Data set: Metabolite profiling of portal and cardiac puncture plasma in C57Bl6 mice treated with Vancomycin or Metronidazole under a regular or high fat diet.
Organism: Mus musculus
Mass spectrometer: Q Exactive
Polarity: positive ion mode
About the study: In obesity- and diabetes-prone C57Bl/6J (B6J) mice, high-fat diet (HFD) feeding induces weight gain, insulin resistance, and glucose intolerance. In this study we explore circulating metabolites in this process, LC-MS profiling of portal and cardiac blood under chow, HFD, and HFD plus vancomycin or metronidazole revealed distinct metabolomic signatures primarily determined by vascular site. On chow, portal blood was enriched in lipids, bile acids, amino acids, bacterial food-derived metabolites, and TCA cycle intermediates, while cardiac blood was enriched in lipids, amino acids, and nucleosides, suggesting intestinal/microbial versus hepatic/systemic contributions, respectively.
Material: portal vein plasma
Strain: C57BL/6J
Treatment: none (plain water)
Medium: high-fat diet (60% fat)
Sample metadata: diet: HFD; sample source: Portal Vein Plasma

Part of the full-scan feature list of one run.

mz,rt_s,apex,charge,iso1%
141.065,538,1.5e6,-,-
243.181,538,7.2e5,2,34
176.164,538,7.1e5,-,-
99.531,538,2.4e5,-,-
84.959,538,1.5e6,-,-
138.054,539,4.0e5,-,-
296.968,539,1.7e5,-,-
173.077,539,3.5e5,-,-
214.084,539,2.4e5,-,-
341.288,540,5.2e5,1,21
606.365,540,4.8e5,2,61
100.111,540,2.2e5,-,-
102.127,540,2.4e6,-,-
75.100,541,5.2e5,-,-
650.390,542,1.5e6,2,63
127.122,543,7.5e5,1,9
651.393,543,4.0e5,1,16
102.033,544,2.3e5,-,-
119.092,544,4.0e5,-,-
119.083,545,1.9e6,1,7
119.091,545,9.2e5,1,7
259.151,545,1.7e5,-,-
156.041,545,1.5e6,-,-
273.119,545,7.3e5,-,-
294.211,545,5.5e5,-,-
158.039,545,1.8e5,-,-
118.069,547,2.2e5,-,-
276.201,547,2.3e6,1,14
102.127,548,2.2e6,-,-
629.380,548,1.8e5,-,-
672.905,549,7.4e5,-,-
103.130,549,1.8e5,-,-
159.123,549,1.7e6,1,9
161.139,549,8.9e5,-,-
84.959,549,7.2e5,-,-
141.113,549,3.4e5,1,8
673.405,550,3.3e5,-,-
104.106,550,3.2e5,-,-
100.075,550,2.5e5,-,-
454.281,550,2.1e5,-,-
672.404,551,1.2e6,-,-
278.217,551,3.6e5,1,12
243.181,552,2.2e5,2,31
175.118,553,3.4e5,-,-
229.117,553,2.5e5,1,10
173.077,553,3.3e5,1,10
174.134,555,4.2e5,1,6
241.029,555,7.7e5,1,7
650.390,555,5.1e5,-,-
102.127,555,2.2e6,-,-
138.054,556,1.8e5,-,-
140.606,556,8.8e5,-,-
175.109,556,2.8e5,-,-
110.581,556,2.0e5,-,-
276.099,556,1.8e5,1,21
95.060,556,2.7e5,-,-
140.603,556,2.2e5,-,-
312.164,556,1.7e5,1,15
292.196,557,2.6e6,1,11
279.202,557,6.5e5,1,15
130.097,557,3.4e5,-,-
371.210,557,1.8e5,-,-
349.228,558,1.3e6,1,11
694.415,558,8.6e5,2,66
197.100,558,9.4e5,1,9
132.101,558,1.2e6,1,7
176.115,558,9.0e5,1,6
158.091,559,1.9e5,-,-
287.140,559,6.3e5,1,16
167.012,559,2.9e6,-,-
468.956,559,3.7e5,1,13
306.211,559,2.5e5,-,-
144.101,559,4.7e5,1,12
189.133,560,3.8e5,1,9
469.291,560,2.1e5,-,-
240.027,560,1.7e5,-,-
110.071,561,5.4e5,1,7
322.152,561,2.5e5,-,-
167.012,561,2.6e6,-,-
84.959,562,4.4e5,-,-
178.058,562,9.7e5,1,9
102.127,562,2.3e6,-,-
148.042,563,2.4e6,1,6
672.403,563,4.4e5,1,28
115.086,563,4.3e5,-,-
214.084,564,2.7e5,-,-
125.986,564,2.2e6,-,-
716.429,564,6.0e5,1,32
672.905,564,2.7e5,-,-
135.101,564,2.8e5,1,10
170.024,564,1.8e5,-,-
483.632,565,4.3e5,1,11
134.100,565,5.3e5,-,-
212.102,565,4.4e5,1,11
716.930,565,4.0e5,1,17
70.065,565,2.2e5,-,-
115.086,566,1.4e6,1,7
155.078,566,6.0e5,-,-
151.096,566,4.3e5,1,8
483.966,566,3.1e5,-,-
89.107,567,4.4e5,1,6
84.959,568,3.5e5,-,-
167.012,568,2.2e6,-,-
89.107,568,6.3e5,-,-
75.099,568,5.3e5,-,-
72.080,568,4.9e5,1,7
163.143,568,2.2e5,1,10
167.012,569,2.1e6,-,-
102.127,569,2.2e6,-,-
84.080,569,2.2e5,-,-
129.101,570,4.2e5,-,-
115.086,570,1.0e6,-,-
221.148,570,3.3e5,1,9
231.064,571,4.7e5,1,6
738.442,571,3.9e5,-,-
101.107,571,1.9e5,-,-
129.101,572,1.8e6,-,-
293.216,572,2.2e5,-,-
84.080,572,2.3e6,1,5
191.076,572,6.0e5,1,11
498.641,572,4.6e5,-,-
185.068,573,3.8e5,-,-
84.959,573,3.6e5,-,-
170.097,573,4.4e5,-,-
149.119,573,2.3e5,-,-
204.133,573,7.3e5,-,-
498.976,573,2.2e5,-,-
131.089,573,1.9e6,-,-
132.076,574,4.7e5,-,-
226.115,574,3.4e5,-,-
205.154,574,2.6e5,-,-
498.307,574,5.4e5,-,-
738.944,574,3.1e5,1,15
170.091,575,8.5e5,-,-
102.127,575,2.2e6,-,-
81.017,575,2.3e5,-,-
126.102,575,5.2e5,-,-
102.127,577,2.1e6,-,-
188.127,577,1.1e6,-,-
143.154,577,4.0e5,-,-
84.959,577,3.3e5,-,-
109.075,578,3.0e5,-,-
102.127,578,2.1e6,-,-
760.454,579,1.7e5,2,64
109.075,579,3.4e5,1,7
125.986,580,1.6e6,-,-
127.105,580,5.3e5,1,6
102.127,580,2.1e6,-,-
167.012,580,1.7e6,-,-
191.138,580,3.9e5,-,-
716.429,580,2.7e5,1,32
483.632,580,1.9e5,3,82
512.982,580,5.8e5,3,80
144.101,581,9.8e5,1,8
75.099,581,5.2e5,-,-
513.651,581,2.6e5,-,-
265.110,582,3.0e6,1,12
122.071,582,4.9e5,-,-
125.986,583,1.5e6,-,-
100.111,583,2.0e5,-,-
126.102,585,4.7e5,-,-
125.986,586,1.5e6,-,-
161.128,587,1.9e6,-,-
174.159,588,4.0e5,-,-
528.327,588,1.7e5,-,-
102.127,589,2.1e6,-,-
125.986,589,1.4e6,-,-
527.658,589,4.4e5,1,17
435.110,589,2.8e5,1,19
118.086,589,4.7e5,-,-
171.185,589,6.3e5,-,-
498.307,589,2.5e5,-,-
167.012,589,1.4e6,-,-
148.042,589,7.9e5,-,-
413.128,589,3.8e5,1,17
527.992,589,3.8e5,1,7
167.012,592,1.4e6,-,-
125.986,592,1.4e6,-,-
171.148,593,7.4e5,-,-
276.153,594,2.0e5,1,17
513.317,594,2.0e5,3,58
167.012,595,1.3e6,-,-
102.127,595,2.0e6,-,-
542.668,595,2.8e5,1,9
227.112,595,4.6e5,1,11
75.100,595,4.5e5,-,-
542.333,596,3.1e5,-,-
125.986,596,1.2e6,-,-
241.153,596,7.1e5,-,-
118.086,596,3.7e5,-,-
102.127,597,2.1e6,-,-
125.986,597,1.2e6,-,-
118.086,598,3.5e5,1,8
167.012,600,1.3e6,-,-
171.095,600,5.0e5,-,-
124.086,601,2.1e5,-,-
192.073,601,2.9e5,-,-
124.086,601,2.5e5,1,6
557.007,603,1.8e5,1,20
527.992,603,2.1e5,-,-
